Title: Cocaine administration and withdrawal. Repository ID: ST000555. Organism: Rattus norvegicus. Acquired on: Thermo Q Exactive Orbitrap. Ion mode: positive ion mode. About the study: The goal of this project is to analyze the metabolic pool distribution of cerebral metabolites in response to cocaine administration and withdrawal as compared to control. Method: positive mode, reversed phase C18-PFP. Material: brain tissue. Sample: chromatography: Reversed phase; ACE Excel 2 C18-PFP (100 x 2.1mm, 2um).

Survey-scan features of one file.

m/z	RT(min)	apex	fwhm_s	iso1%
175.2	0.65	7.3e6	1	7
156.2	0.65	1.5e6	4	8
329.8	0.65	2.2e5	1	-
222.1	0.65	2.1e5	1	-
266.2	0.65	1.9e5	1	-
224.2	0.65	1.6e5	1	-
133.2	0.65	5.2e5	2	-
142.1	0.65	1.9e5	2	-
126.2	0.65	1.7e5	1	-
90.1	0.66	2.1e7	2	4
184.1	0.66	4.4e6	2	7
134.2	0.66	3.7e5	2	7
179.0	0.66	3.0e5	1	-
215.0	0.66	2.7e5	1	-
151.1	0.66	1.9e5	2	-
367.1	0.66	1.7e5	1	-
277.0	0.67	5.7e5	2	9
216.1	0.67	5.4e5	2	-
258.2	0.67	6.3e6	2	9
162.2	0.67	5.8e6	1	8
120.2	0.67	3.3e6	2	-
132.2	0.67	3.5e5	2	-
270.0	0.67	2.2e5	2	-
362.6	0.67	1.6e5	1	13
265.1	0.68	2.3e5	1	-
306.9	0.68	2.3e5	2	15
294.8	0.68	2.2e5	2	16
148.1	0.68	1.6e7	2	6
198.1	0.68	1.1e6	2	8
334.7	0.68	7.3e5	2	-
207.8	0.68	5.4e5	2	23
327.7	0.68	4.6e5	2	12
252.2	0.69	2.5e5	2	-
166.1	0.70	2.0e6	2	8
121.2	0.70	8.2e5	2	7
169.2	0.70	5.5e5	2	-
118.2	0.70	4.1e5	2	-
248.1	0.70	1.6e5	2	24
170.1	0.70	4.0e5	3	16
205.2	0.70	2.5e5	3	20
